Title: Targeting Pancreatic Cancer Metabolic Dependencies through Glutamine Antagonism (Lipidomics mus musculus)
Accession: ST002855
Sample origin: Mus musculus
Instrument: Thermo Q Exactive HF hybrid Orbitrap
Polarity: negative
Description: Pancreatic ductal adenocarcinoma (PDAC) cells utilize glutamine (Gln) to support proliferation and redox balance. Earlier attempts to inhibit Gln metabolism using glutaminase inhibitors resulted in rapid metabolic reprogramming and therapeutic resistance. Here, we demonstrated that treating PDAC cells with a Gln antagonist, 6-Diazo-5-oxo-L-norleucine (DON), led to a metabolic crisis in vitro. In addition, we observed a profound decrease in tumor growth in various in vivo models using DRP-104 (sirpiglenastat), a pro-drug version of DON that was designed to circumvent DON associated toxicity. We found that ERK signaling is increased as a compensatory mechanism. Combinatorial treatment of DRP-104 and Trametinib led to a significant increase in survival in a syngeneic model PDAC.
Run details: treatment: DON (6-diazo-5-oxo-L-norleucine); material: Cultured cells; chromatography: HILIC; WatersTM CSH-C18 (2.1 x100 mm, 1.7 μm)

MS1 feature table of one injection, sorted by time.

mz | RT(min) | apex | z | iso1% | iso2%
379.198 | 19.13 | 4.4e4 | - | - | -
359.183 | 19.13 | 4.4e4 | - | - | -
434.276 | 19.13 | 4.4e4 | - | - | -
461.287 | 19.13 | 4.4e4 | - | - | -
506.297 | 19.13 | 4.4e4 | - | - | -
441.261 | 19.13 | 4.4e4 | - | - | -
404.266 | 19.13 | 4.4e4 | - | - | -
474.271 | 19.13 | 4.3e4 | - | - | -
452.250 | 19.13 | 4.3e4 | - | - | -
436.255 | 19.13 | 4.3e4 | - | - | -
462.271 | 19.13 | 4.3e4 | - | - | -
421.245 | 19.13 | 4.3e4 | - | - | -
490.266 | 19.13 | 4.2e4 | - | - | -
387.250 | 19.13 | 4.2e4 | - | - | -
393.250 | 19.13 | 4.2e4 | - | - | -
450.271 | 19.13 | 4.2e4 | - | - | -
469.256 | 19.13 | 4.2e4 | - | - | -
447.235 | 19.13 | 4.2e4 | - | - | -
364.234 | 19.13 | 4.2e4 | - | - | -
377.229 | 19.13 | 4.2e4 | - | - | -
425.240 | 19.13 | 4.2e4 | - | - | -
435.235 | 19.13 | 4.2e4 | - | - | -
477.282 | 19.13 | 4.1e4 | - | - | -
515.297 | 19.13 | 4.1e4 | - | - | -
489.282 | 19.13 | 4.1e4 | - | - | -
464.287 | 19.13 | 4.1e4 | - | - | -
416.266 | 19.13 | 4.0e4 | - | - | -
483.282 | 19.13 | 4.0e4 | - | - | -
395.229 | 19.13 | 4.0e4 | - | - | -
423.224 | 19.13 | 4.0e4 | - | - | -
384.203 | 19.13 | 4.0e4 | - | - | -
405.261 | 19.13 | 4.0e4 | - | - | -
476.250 | 19.13 | 4.0e4 | - | - | -
419.229 | 19.13 | 4.0e4 | - | - | -
381.214 | 19.13 | 4.0e4 | - | - | -
391.198 | 19.13 | 4.0e4 | - | - | -
361.235 | 19.13 | 4.0e4 | - | - | -
391.245 | 19.13 | 4.0e4 | - | - | -
370.187 | 19.13 | 4.0e4 | - | - | -
458.251 | 19.13 | 4.0e4 | - | - | -
408.260 | 19.13 | 4.0e4 | - | - | -
475.266 | 19.13 | 3.9e4 | - | - | -
450.235 | 19.13 | 3.9e4 | - | - | -
428.229 | 19.13 | 3.9e4 | - | - | -
487.266 | 19.13 | 3.9e4 | - | - | -
480.282 | 19.13 | 3.9e4 | - | - | -
400.209 | 19.13 | 3.9e4 | - | - | -
472.266 | 19.13 | 3.9e4 | - | - | -
415.209 | 19.13 | 3.8e4 | - | - | -
421.256 | 19.13 | 3.8e4 | - | - | -
443.277 | 19.13 | 3.8e4 | - | - | -
451.256 | 19.13 | 3.8e4 | - | - | -
449.251 | 19.13 | 3.8e4 | - | - | -
356.219 | 19.13 | 3.8e4 | - | - | -
371.183 | 19.13 | 3.8e4 | - | - | -
518.297 | 19.13 | 3.8e4 | - | - | -
503.298 | 19.13 | 3.8e4 | - | - | -
473.251 | 19.13 | 3.7e4 | - | - | -
368.208 | 19.13 | 3.7e4 | - | - | -
409.245 | 19.13 | 3.7e4 | - | - | -
455.277 | 19.13 | 3.7e4 | - | - | -
400.246 | 19.13 | 3.7e4 | - | - | -
430.256 | 19.13 | 3.7e4 | - | - | -
457.256 | 19.13 | 3.7e4 | - | - | -
371.208 | 19.13 | 3.7e4 | - | - | -
473.287 | 19.13 | 3.7e4 | - | - | -
490.302 | 19.13 | 3.7e4 | - | - | -
451.266 | 19.13 | 3.6e4 | - | - | -
394.245 | 19.13 | 3.6e4 | - | - | -
505.277 | 19.13 | 3.6e4 | - | - | -
401.193 | 19.13 | 3.6e4 | - | - | -
399.250 | 19.13 | 3.6e4 | - | - | -
373.224 | 19.13 | 3.6e4 | 1 | 35 | -
397.198 | 19.13 | 3.5e4 | - | - | -
423.261 | 19.13 | 3.5e4 | - | - | -
435.260 | 19.13 | 3.5e4 | - | - | -
384.240 | 19.13 | 3.5e4 | - | - | -
449.287 | 19.13 | 3.5e4 | - | - | -
475.303 | 19.13 | 3.5e4 | - | - | -
467.287 | 19.13 | 3.5e4 | - | - | -
479.287 | 19.13 | 3.5e4 | - | - | -
438.235 | 19.13 | 3.5e4 | - | - | -
367.224 | 19.13 | 3.5e4 | - | - | -
398.230 | 19.13 | 3.5e4 | - | - | -
398.219 | 19.13 | 3.4e4 | - | - | -
463.266 | 19.13 | 3.4e4 | - | - | -
517.313 | 19.13 | 3.4e4 | - | - | -
405.250 | 19.13 | 3.4e4 | - | - | -
455.240 | 19.13 | 3.4e4 | - | - | -
481.266 | 19.13 | 3.4e4 | - | - | -
442.245 | 19.13 | 3.4e4 | 1 | 38 | -
367.188 | 19.13 | 3.4e4 | - | - | -
365.255 | 19.13 | 3.4e4 | - | - | -
363.214 | 19.13 | 3.4e4 | - | - | -
469.266 | 19.13 | 3.4e4 | - | - | -
460.267 | 19.13 | 3.4e4 | - | - | -
456.272 | 19.13 | 3.4e4 | - | - | -
474.282 | 19.13 | 3.4e4 | - | - | -
403.234 | 19.13 | 3.4e4 | - | - | -
366.213 | 19.13 | 3.3e4 | - | - | -
460.292 | 19.13 | 3.3e4 | - | - | -
448.292 | 19.13 | 3.3e4 | - | - | -
386.230 | 19.13 | 3.3e4 | - | - | -
471.271 | 19.13 | 3.3e4 | - | - | -
367.198 | 19.13 | 3.3e4 | - | - | -
372.214 | 19.13 | 3.3e4 | - | - | -
387.239 | 19.13 | 3.2e4 | 1 | 39 | -
435.271 | 19.13 | 3.2e4 | - | - | -
431.276 | 19.13 | 3.2e4 | - | - | -
418.281 | 19.13 | 3.2e4 | - | - | -
428.266 | 19.13 | 3.2e4 | - | - | -
442.256 | 19.13 | 3.2e4 | - | - | -
357.240 | 19.13 | 3.2e4 | - | - | -
493.277 | 19.13 | 3.2e4 | - | - | -
501.282 | 19.13 | 3.2e4 | - | - | -
395.219 | 19.13 | 3.2e4 | - | - | -
428.240 | 19.13 | 3.2e4 | - | - | -
502.277 | 19.13 | 3.1e4 | - | - | -
388.209 | 19.13 | 3.1e4 | - | - | -
375.250 | 19.13 | 3.1e4 | - | - | -
432.235 | 19.13 | 3.1e4 | - | - | -
378.250 | 19.13 | 3.1e4 | - | - | -
488.287 | 19.13 | 3.1e4 | - | - | -
413.266 | 19.13 | 3.1e4 | - | - | -
417.250 | 19.13 | 3.1e4 | - | - | -
430.220 | 19.13 | 3.1e4 | - | - | -
391.209 | 19.13 | 3.1e4 | - | - | -
467.251 | 19.13 | 3.1e4 | - | - | -
384.214 | 19.13 | 3.0e4 | - | - | -
453.235 | 19.13 | 3.0e4 | - | - | -
458.277 | 19.13 | 3.0e4 | - | - | -
354.204 | 19.13 | 3.0e4 | - | - | -
395.193 | 19.13 | 3.0e4 | - | - | -
357.229 | 19.13 | 3.0e4 | 1 | 33 | -
439.245 | 19.13 | 3.0e4 | - | - | -
358.198 | 19.13 | 3.0e4 | - | - | -
382.199 | 19.13 | 3.0e4 | - | - | -
490.277 | 19.13 | 3.0e4 | - | - | -
491.298 | 19.13 | 3.0e4 | - | - | -
416.240 | 19.13 | 3.0e4 | - | - | -
411.250 | 19.13 | 3.0e4 | - | - | -
529.313 | 19.13 | 3.0e4 | - | - | -
444.236 | 19.13 | 3.0e4 | - | - | -
478.302 | 19.13 | 2.9e4 | - | - | -
382.224 | 19.13 | 2.9e4 | - | - | -
504.293 | 19.13 | 2.9e4 | - | - | -
495.282 | 19.13 | 2.9e4 | - | - | -
409.209 | 19.13 | 2.9e4 | - | - | -
374.255 | 19.13 | 2.9e4 | - | - | -
458.287 | 19.13 | 2.9e4 | - | - | -
418.256 | 19.13 | 2.9e4 | - | - | -
407.265 | 19.13 | 2.9e4 | - | - | -
411.214 | 19.13 | 2.9e4 | - | - | -
352.188 | 19.13 | 2.9e4 | - | - | -
377.255 | 19.13 | 2.8e4 | - | - | -
470.251 | 19.13 | 2.8e4 | - | - | -
439.256 | 19.13 | 2.8e4 | - | - | -
500.298 | 19.13 | 2.8e4 | - | - | -
412.209 | 19.13 | 2.8e4 | - | - | -
370.198 | 19.13 | 2.8e4 | - | - | -
354.229 | 19.13 | 2.8e4 | - | - | -
427.256 | 19.13 | 2.8e4 | - | - | -
444.271 | 19.13 | 2.8e4 | - | - | -
392.266 | 19.13 | 2.8e4 | - | - | -
409.235 | 19.13 | 2.8e4 | - | - | -
485.287 | 19.13 | 2.8e4 | - | - | -
425.230 | 19.13 | 2.8e4 | - | - | -
422.276 | 19.13 | 2.7e4 | - | - | -
368.219 | 19.13 | 2.7e4 | - | - | -
445.292 | 19.13 | 2.7e4 | - | - | -
479.261 | 19.13 | 2.7e4 | - | - | -
446.251 | 19.13 | 2.7e4 | - | - | -
516.293 | 19.13 | 2.7e4 | - | - | -
410.230 | 19.13 | 2.7e4 | - | - | -
520.313 | 19.13 | 2.7e4 | - | - | -
430.281 | 19.13 | 2.7e4 | - | - | -
351.193 | 19.13 | 2.7e4 | - | - | -
456.235 | 19.13 | 2.7e4 | - | - | -
484.267 | 19.13 | 2.6e4 | - | - | -
356.183 | 19.13 | 2.6e4 | - | - | -
426.261 | 19.13 | 2.6e4 | - | - | -
453.261 | 19.13 | 2.6e4 | - | - | -
425.266 | 19.13 | 2.6e4 | - | - | -
441.235 | 19.13 | 2.6e4 | - | - | -
525.293 | 19.13 | 2.6e4 | - | - | -
440.240 | 19.13 | 2.6e4 | - | - | -
412.246 | 19.13 | 2.6e4 | - | - | -
486.282 | 19.13 | 2.6e4 | - | - | -
386.255 | 19.13 | 2.5e4 | - | - | -
468.272 | 19.13 | 2.5e4 | - | - | -
442.220 | 19.13 | 2.5e4 | - | - | -
465.282 | 19.13 | 2.5e4 | - | - | -
495.293 | 19.13 | 2.5e4 | - | - | -
479.297 | 19.13 | 2.5e4 | - | - | -
454.256 | 19.13 | 2.5e4 | - | - | -
365.208 | 19.13 | 2.5e4 | - | - | -
400.271 | 19.13 | 2.5e4 | - | - | -
398.194 | 19.13 | 2.5e4 | - | - | -
438.261 | 19.13 | 2.5e4 | - | - | -
509.297 | 19.13 | 2.4e4 | - | - | -
